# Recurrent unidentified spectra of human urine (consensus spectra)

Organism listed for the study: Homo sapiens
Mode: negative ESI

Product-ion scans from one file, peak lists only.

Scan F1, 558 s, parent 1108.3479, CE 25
536.1345 1.00,
318.0287 0.67,
580.1245 0.28,
537.1375 0.17,
360.0267 0.16,
335.0315 0.14,
478.1052 0.13,
333.0396 0.08,
581.1284 0.07,
263.1015 0.06,
319.0317 0.05,
272.0233 0.04,
317.0207 0.04,
375.0502 0.04,
273.0310 0.04,
334.0233 0.03,
418.0925 0.03,
401.0658 0.02,
290.0339 0.02,
361.0304 0.02,
200.9706 0.01,
492.1455 0.01

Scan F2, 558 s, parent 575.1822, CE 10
311.0703 1.00,
182.0274 0.31,
312.0736 0.11,
263.1032 0.03,
161.9859 0.03,
181.0198 0.03,
183.0311 0.02

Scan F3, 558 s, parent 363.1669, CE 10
363.1661 1.00,
344.8648 0.01

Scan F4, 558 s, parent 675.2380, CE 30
118.0494 1.00,
144.0288 0.82,
145.0604 0.53,
100.0025 0.39,
263.1027 0.37,
74.0232 0.05,
264.1062 0.03,
160.0251 0.03,
100.0388 0.03,
145.0321 0.03,
119.0528 0.03,
127.0498 0.03,
72.0075 0.02,
146.0636 0.02,
417.9740 0.02,
245.0921 0.01,
411.1261 0.01

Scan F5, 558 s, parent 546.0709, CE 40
187.0070 1.00,
107.0501 0.14,
79.9572 0.06,
290.0755 0.03,
80.9650 0.02,
188.0105 0.01,
289.0721 0.01

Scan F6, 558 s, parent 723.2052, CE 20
182.0266 1.00,
311.0695 0.29,
144.0286 0.07,
118.0493 0.06,
411.1259 0.05,
183.0303 0.05,
181.0191 0.04,
312.0728 0.03,
180.0111 0.01

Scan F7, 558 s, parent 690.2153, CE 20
426.1032 1.00,
263.1026 0.61,
113.0229 0.49,
250.0709 0.39,
175.0234 0.28,
404.1428 0.17,
427.1060 0.12,
145.0604 0.09,
264.1060 0.05,
85.0279 0.05,
100.0025 0.05,
549.1960 0.05,
95.0123 0.04,
182.0268 0.04,
279.0977 0.03,
427.0160 0.03,
251.0739 0.03,
103.0018 0.02,
59.0121 0.02,
405.1454 0.02,
114.0259 0.02,
99.0069 0.02

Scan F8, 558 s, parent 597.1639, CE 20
333.0518 1.00,
263.1028 0.62,
182.0269 0.24,
145.0606 0.14,
334.0551 0.10,
264.1063 0.06,
204.0089 0.05,
311.0700 0.04,
414.1277 0.02,
180.0113 0.01,
183.0306 0.01

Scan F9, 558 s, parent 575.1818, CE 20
182.0269 1.00,
311.0699 0.17,
183.0306 0.05,
161.9854 0.04,
263.1028 0.03,
181.0197 0.02,
312.0731 0.02,
180.0114 0.01

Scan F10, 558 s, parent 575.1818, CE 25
182.0269 1.00,
183.0305 0.06,
311.0699 0.03,
263.1028 0.02,
161.9854 0.02,
181.0198 0.02,
145.0606 0.02,
180.0114 0.01

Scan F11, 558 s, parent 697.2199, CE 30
263.1026 1.00,
145.0604 0.27,
404.1430 0.23,
144.0287 0.12,
301.0656 0.10,
118.0494 0.10,
264.1061 0.09,
100.0025 0.04,
160.0250 0.03,
405.1461 0.03,
134.0457 0.02,
245.0920 0.02,
430.1227 0.02

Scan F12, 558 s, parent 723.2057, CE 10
311.0701 1.00,
411.1264 0.23,
182.0272 0.18,
312.0734 0.09,
181.0194 0.03,
412.1295 0.03,
144.0292 0.02

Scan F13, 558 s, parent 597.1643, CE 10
333.0522 1.00,
263.1032 0.98,
597.1632 0.93,
311.0703 0.12,
264.1067 0.09,
334.0556 0.09,
414.1280 0.05,
182.0273 0.04,
332.0444 0.02,
303.0264 0.02,
468.1216 0.01,
145.0609 0.01,
312.0737 0.01

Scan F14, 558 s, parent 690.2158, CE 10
426.1037 1.00,
263.1031 0.14,
427.1067 0.13,
404.1433 0.05,
411.1267 0.02,
264.1064 0.01

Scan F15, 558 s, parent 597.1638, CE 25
333.0518 1.00,
182.0269 0.53,
263.1028 0.53,
145.0606 0.40,
204.0089 0.23,
334.0551 0.10,
264.1063 0.06,
183.0305 0.03,
180.0112 0.02,
468.1078 0.02,
245.0922 0.02,
311.0700 0.02,
146.0638 0.01,
127.0499 0.01,
161.9853 0.01,
205.0126 0.01

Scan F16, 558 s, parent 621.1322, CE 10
621.1310 1.00,
335.0380 0.44,
576.1314 0.10,
263.1031 0.06,
336.0414 0.03,
357.0818 0.03,
357.0206 0.02,
356.0994 0.02,
357.1192 0.02,
264.1062 0.01,
358.0255 0.01,
358.1143 0.01,
356.9969 0.01,
355.9989 0.01,
175.0239 0.01,
313.0561 0.01

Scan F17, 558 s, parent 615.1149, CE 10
615.1139 1.00,
351.9913 0.05,
335.0378 0.02,
263.1027 0.01,
351.0106 0.01,
477.0828 0.01

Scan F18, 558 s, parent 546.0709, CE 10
187.0070 1.00,
546.0675 0.13,
188.0104 0.01

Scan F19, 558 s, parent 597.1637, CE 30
182.0269 1.00,
145.0605 0.77,
333.0518 0.72,
204.0089 0.65,
263.1028 0.36,
334.0551 0.07,
183.0306 0.05,
127.0499 0.04,
264.1062 0.04,
205.0126 0.03,
146.0638 0.03,
180.0113 0.03,
468.1077 0.02,
161.9853 0.02,
245.0922 0.02,
128.0339 0.01,
203.0010 0.01

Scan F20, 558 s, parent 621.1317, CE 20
335.0375 1.00,
336.0409 0.09,
263.1027 0.08,
291.0477 0.06,
135.0050 0.04,
621.1303 0.04,
197.0055 0.03,
576.1309 0.02,
358.0250 0.01,
558.1201 0.01,
145.0605 0.01,
357.0204 0.01,
113.0230 0.01,
264.1064 0.01

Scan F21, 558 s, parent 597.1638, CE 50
182.0268 1.00,
204.0088 0.94,
145.0605 0.53,
127.0499 0.15,
181.0192 0.10,
183.0304 0.05,
205.0125 0.05,
128.0339 0.04,
222.0070 0.03,
187.9774 0.02,
146.0637 0.02,
180.0111 0.02,
140.0162 0.02,
109.0393 0.02,
188.9856 0.01,
149.0469 0.01,
161.9853 0.01

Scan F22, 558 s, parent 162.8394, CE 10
162.8395 1.00,
122.0373 0.04

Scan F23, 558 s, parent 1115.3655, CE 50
145.0594 1.00,
127.0488 0.42,
208.9857 0.35,
183.9904 0.25,
294.0387 0.23,
319.0591 0.22,
301.0485 0.19,
411.0966 0.18,
226.9963 0.16,
320.0181 0.14,
412.0793 0.14,
295.0229 0.14,
293.0547 0.10,
128.0328 0.09,
429.1072 0.09,
311.0654 0.09,
180.9543 0.08,
183.0064 0.08,
326.0439 0.08,
319.0343 0.07,
266.9914 0.07,
312.0493 0.06

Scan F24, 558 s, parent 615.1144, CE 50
192.9806 1.00,
208.9868 0.32,
183.9915 0.26,
246.9914 0.23,
319.0602 0.22,
303.0289 0.19,
304.0131 0.17,
167.0012 0.16,
226.9974 0.16,
137.0229 0.14,
145.0604 0.14,
234.9913 0.12,
260.0230 0.12,
238.0022 0.12,
180.9554 0.12,
301.0496 0.10,
218.9963 0.10,
221.0119 0.09,
183.0074 0.08,
93.0330 0.08,
248.9706 0.06,
217.0170 0.06

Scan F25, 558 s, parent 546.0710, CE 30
187.0071 1.00,
107.0500 0.02,
370.0321 0.02,
290.0755 0.01,
466.1081 0.01,
79.9572 0.01,
188.0105 0.01

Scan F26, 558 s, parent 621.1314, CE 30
335.0375 1.00,
135.0049 0.70,
291.0476 0.37,
197.0054 0.28,
145.0604 0.16,
153.0155 0.12,
263.1026 0.11,
203.0313 0.10,
336.0408 0.09,
138.9998 0.09,
112.0151 0.05,
175.0362 0.05,
113.0226 0.04,
93.0330 0.03,
166.9948 0.03,
292.0509 0.03,
330.0301 0.03,
178.9947 0.02,
136.0081 0.02,
71.0123 0.02,
161.0204 0.02,
187.0363 0.02

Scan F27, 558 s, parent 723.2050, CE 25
182.0266 1.00,
311.0696 0.06,
118.0493 0.06,
144.0286 0.05,
183.0303 0.05,
181.0191 0.03,
100.0024 0.01,
180.0110 0.01

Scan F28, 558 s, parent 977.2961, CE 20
446.0866 1.00,
447.0898 0.11,
684.2184 0.04,
565.1602 0.03,
263.1019 0.02,
710.1977 0.01,
420.1072 0.01,
428.0758 0.01

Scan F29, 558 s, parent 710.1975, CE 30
287.0233 1.00,
207.0662 0.10,
187.0070 0.06

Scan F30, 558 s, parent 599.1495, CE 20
335.0383 1.00,
336.0426 0.08,
291.0476 0.08,
135.0049 0.06,
263.1026 0.06,
145.0605 0.05,
197.0055 0.04,
313.1041 0.02,
334.0545 0.02,
318.0821 0.02,
153.0154 0.01,
333.0513 0.01,
264.1063 0.01

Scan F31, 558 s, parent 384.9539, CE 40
187.0070 1.00,
107.0501 0.21,
237.0082 0.09,
146.9611 0.08,
79.9572 0.07,
209.0133 0.05,
305.0042 0.04,
85.0294 0.03,
113.0242 0.03,
80.9651 0.02,
295.0458 0.02,
174.9559 0.02,
261.0884 0.02,
209.0819 0.02,
242.9649 0.02,
59.0135 0.02,
71.0136 0.02,
75.0084 0.01,
209.0455 0.01,
255.0188 0.01,
165.0555 0.01,
180.9123 0.01

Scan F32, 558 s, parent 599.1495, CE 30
335.0385 1.00,
135.0049 0.97,
291.0476 0.47,
145.0604 0.43,
197.0055 0.36,
263.1027 0.16,
153.0155 0.15,
219.0137 0.14,
138.9998 0.14,
203.0312 0.12,
231.0138 0.09,
336.0430 0.09,
182.0266 0.08,
112.0151 0.08,
93.0330 0.08,
175.0362 0.07,
177.0030 0.07,
204.0086 0.05,
149.0228 0.05,
166.9946 0.04,
273.0243 0.04,
292.0508 0.04

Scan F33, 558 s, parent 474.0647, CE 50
82.0286 1.00,
182.0270 0.51,
161.9855 0.51,
162.8379 0.13,
77.9643 0.05,
164.8350 0.04,
83.0318 0.03,
183.0307 0.03,
137.0232 0.03,
93.0333 0.02,
140.0163 0.02,
181.0192 0.01,
162.9889 0.01,
98.0234 0.01,
128.0339 0.01,
70.0285 0.01,
204.0089 0.01

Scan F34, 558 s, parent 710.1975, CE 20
287.0233 1.00,
187.0070 0.03

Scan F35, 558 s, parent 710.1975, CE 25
287.0233 1.00,
187.0070 0.05,
207.0663 0.03

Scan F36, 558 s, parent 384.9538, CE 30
187.0070 1.00,
237.0082 0.11,
174.9560 0.07,
305.0040 0.06,
113.0243 0.05,
146.9610 0.03,
107.0500 0.03,
85.0293 0.03,
209.0820 0.03,
316.9651 0.03,
270.9598 0.02,
255.0187 0.02,
305.0779 0.02,
209.0454 0.02,
59.0135 0.01,
75.0084 0.01,
79.9571 0.01,
180.9122 0.01

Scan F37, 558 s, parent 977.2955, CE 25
446.0866 1.00,
447.0898 0.11,
565.1601 0.08,
428.0760 0.06,
402.0604 0.05,
263.1020 0.04,
420.1072 0.03,
684.2188 0.02,
319.0595 0.01,
145.0597 0.01,
566.1632 0.01,
328.0446 0.01

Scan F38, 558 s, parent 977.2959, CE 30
446.0865 1.00,
402.0604 0.23,
428.0759 0.18,
565.1601 0.12,
447.0896 0.11,
319.0595 0.09,
384.0498 0.06,
420.1073 0.06,
344.0548 0.05,
263.1020 0.05,
145.0597 0.05,
328.0446 0.04,
547.1499 0.04,
311.0180 0.03,
326.0443 0.02,
566.1633 0.02,
429.0787 0.02,
385.0721 0.02,
403.0822 0.02,
284.0181 0.02,
144.0280 0.01,
403.0612 0.01

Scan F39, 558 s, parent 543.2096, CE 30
145.0607 1.00,
279.0977 0.38,
263.1028 0.20,
127.0501 0.06,
261.0871 0.03,
280.1011 0.03,
133.0280 0.03,
146.0638 0.03,
128.0338 0.03,
113.0229 0.02,
379.1293 0.02,
162.0182 0.02,
264.1057 0.02,
220.0238 0.02,
193.0494 0.01,
325.0256 0.01

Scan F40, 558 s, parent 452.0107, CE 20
187.0070 1.00,
242.0130 0.58,
113.0243 0.03,
452.0088 0.03,
316.9654 0.03,
372.0434 0.02,
188.0104 0.02,
175.0248 0.01

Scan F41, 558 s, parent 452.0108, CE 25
187.0070 1.00,
242.0130 0.59,
113.0243 0.03,
372.0411 0.03,
316.9653 0.02,
188.0105 0.02,
162.0557 0.02,
107.0500 0.01

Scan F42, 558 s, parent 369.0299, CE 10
369.0286 1.00,
113.0242 0.01,
175.0248 0.01

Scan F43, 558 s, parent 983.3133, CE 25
404.1423 1.00,
263.1020 0.70,
452.1036 0.62,
144.0282 0.17,
430.1216 0.14,
145.0598 0.12,
301.0650 0.12,
405.1454 0.10,
549.1950 0.09,
118.0489 0.09,
453.1067 0.07,
434.0924 0.07,
264.1055 0.05,
433.1054 0.05,
334.0617 0.03,
100.0018 0.03,
408.0777 0.02,
285.0838 0.02,
550.1981 0.02,
160.0243 0.02,
411.1249 0.02,
431.1245 0.01

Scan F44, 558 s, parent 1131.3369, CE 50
273.0310 1.00,
181.9760 0.27,
271.0154 0.25,
145.0593 0.24,
310.9951 0.20,
199.9627 0.16,
116.0480 0.12,
274.0336 0.11,
310.0111 0.11,
255.0204 0.10,
127.0487 0.09,
183.9678 0.08,
198.9787 0.07,
152.9731 0.06,
317.0210 0.05,
272.0221 0.05,
224.9580 0.04,
230.0250 0.04,
274.0148 0.04,
299.0103 0.04,
289.0259 0.03,
138.9701 0.03

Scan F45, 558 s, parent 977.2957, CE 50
208.9860 1.00,
319.0593 0.95,
266.9916 0.77,
384.0497 0.59,
326.0441 0.58,
145.0596 0.51,
226.9966 0.49,
183.9907 0.46,
301.0489 0.41,
284.0183 0.38,
331.0231 0.26,
273.0176 0.21,
180.9546 0.18,
127.0490 0.17,
183.0068 0.16,
402.0601 0.16,
344.0552 0.15,
356.0544 0.15,
100.0018 0.15,
226.0126 0.13,
266.0078 0.13,
310.0495 0.13

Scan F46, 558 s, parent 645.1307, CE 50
182.0266 1.00,
204.0086 0.17,
183.0302 0.05,
181.0192 0.03,
140.0159 0.02,
180.0110 0.02,
205.0120 0.01

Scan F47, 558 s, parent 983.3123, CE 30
263.1019 1.00,
404.1422 0.43,
145.0598 0.30,
144.0282 0.26,
452.1036 0.24,
301.0649 0.12,
118.0488 0.08,
434.0929 0.08,
264.1056 0.07,
100.0018 0.06,
285.0839 0.06,
430.1220 0.05,
405.1456 0.05,
334.0616 0.04,
408.0777 0.04,
433.1027 0.04,
160.0244 0.03,
549.1953 0.03,
453.1069 0.03,
390.0670 0.02,
193.0210 0.02,
245.0913 0.02

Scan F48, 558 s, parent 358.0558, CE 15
358.0548 1.00,
113.0243 0.01,
154.9961 0.01,
160.0403 0.01,
215.0174 0.01

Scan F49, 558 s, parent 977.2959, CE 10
446.0874 1.00,
684.2193 0.47,
977.2954 0.45,
713.1845 0.39,
710.1988 0.10,
685.2225 0.08,
447.0909 0.08,
714.1883 0.07,
263.1026 0.03,
404.1423 0.03,
549.1956 0.03

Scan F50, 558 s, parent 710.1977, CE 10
287.0233 1.00,
187.0070 0.01

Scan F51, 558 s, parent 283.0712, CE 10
283.0698 1.00,
265.0029 0.03,
132.0454 0.02,
152.9783 0.01,
187.0072 0.01,
236.9853 0.01,
239.0802 0.01,
265.0591 0.01,
144.0451 0.01

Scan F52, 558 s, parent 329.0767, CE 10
283.0701 1.00,
261.0883 0.71,
329.0754 0.17,
282.9761 0.08,
187.0070 0.07,
236.9704 0.04,
113.0241 0.02,
285.9894 0.02,
261.0360 0.02,
194.9958 0.02,
249.9410 0.02,
192.9290 0.02,
175.0246 0.02,
266.9923 0.02,
248.9402 0.02,
193.9264 0.01,
198.9363 0.01,
153.0918 0.01

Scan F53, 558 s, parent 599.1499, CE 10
335.0378 1.00,
336.0413 0.09,
263.1030 0.01

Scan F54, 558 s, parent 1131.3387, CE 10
867.2251 1.00,
580.1256 0.28,
581.1305 0.27,
868.2283 0.27,
866.2186 0.14,
845.2441 0.14,
603.1135 0.13,
602.1081 0.07,
263.1023 0.05,
582.1337 0.03,
846.2464 0.02,
1131.3342 0.02,
844.2327 0.01

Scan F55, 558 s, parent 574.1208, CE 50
82.0284 1.00,
161.9853 0.76,
182.0269 0.05,
77.9640 0.04,
145.0605 0.03,
83.0317 0.02,
162.9887 0.02,
100.0022 0.01,
98.0230 0.01,
70.0281 0.01

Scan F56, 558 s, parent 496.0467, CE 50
82.0285 1.00,
161.9854 0.58,
182.0269 0.17,
204.0089 0.04,
77.9641 0.04,
83.0318 0.03,
162.9893 0.02,
98.0234 0.01,
70.0285 0.01

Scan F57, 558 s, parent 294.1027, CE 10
294.1018 1.00,
164.9271 0.01

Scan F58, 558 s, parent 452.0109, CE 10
452.0092 1.00,
187.0070 0.53,
242.0130 0.21,
384.9526 0.02,
188.0103 0.01,
175.0246 0.01,
113.0241 0.01,
316.9656 0.01

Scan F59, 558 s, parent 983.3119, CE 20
404.1421 1.00,
452.1033 0.71,
263.1018 0.29,
430.1215 0.14,
549.1949 0.11,
405.1452 0.10,
453.1060 0.08,
144.0280 0.07,
118.0487 0.05,
301.0650 0.04,
433.1067 0.04,
411.1251 0.03,
145.0595 0.03,
550.1985 0.02,
264.1048 0.02,
697.2158 0.02,
455.9304 0.02,
434.0928 0.01,
431.1240 0.01

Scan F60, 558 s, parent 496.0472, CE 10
161.9859 1.00,
496.0466 0.23,
162.9898 0.03,
333.0521 0.02,
313.0109 0.01

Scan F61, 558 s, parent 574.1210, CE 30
161.9854 1.00,
82.0285 0.14,
182.0269 0.03,
162.9893 0.02,
145.0606 0.01,
118.0495 0.01,
144.0289 0.01

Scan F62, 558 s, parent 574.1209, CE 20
161.9854 1.00,
82.0285 0.04,
162.9892 0.03,
182.0269 0.02,
144.0290 0.01,
118.0496 0.01,
263.1026 0.01,
464.0810 0.01

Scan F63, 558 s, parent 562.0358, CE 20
562.0340 1.00,
374.0196 0.76,
187.0070 0.71,
453.9765 0.13,
358.0546 0.09,
482.0773 0.03,
337.9654 0.02,
338.9863 0.02,
188.0105 0.01,
113.0243 0.01
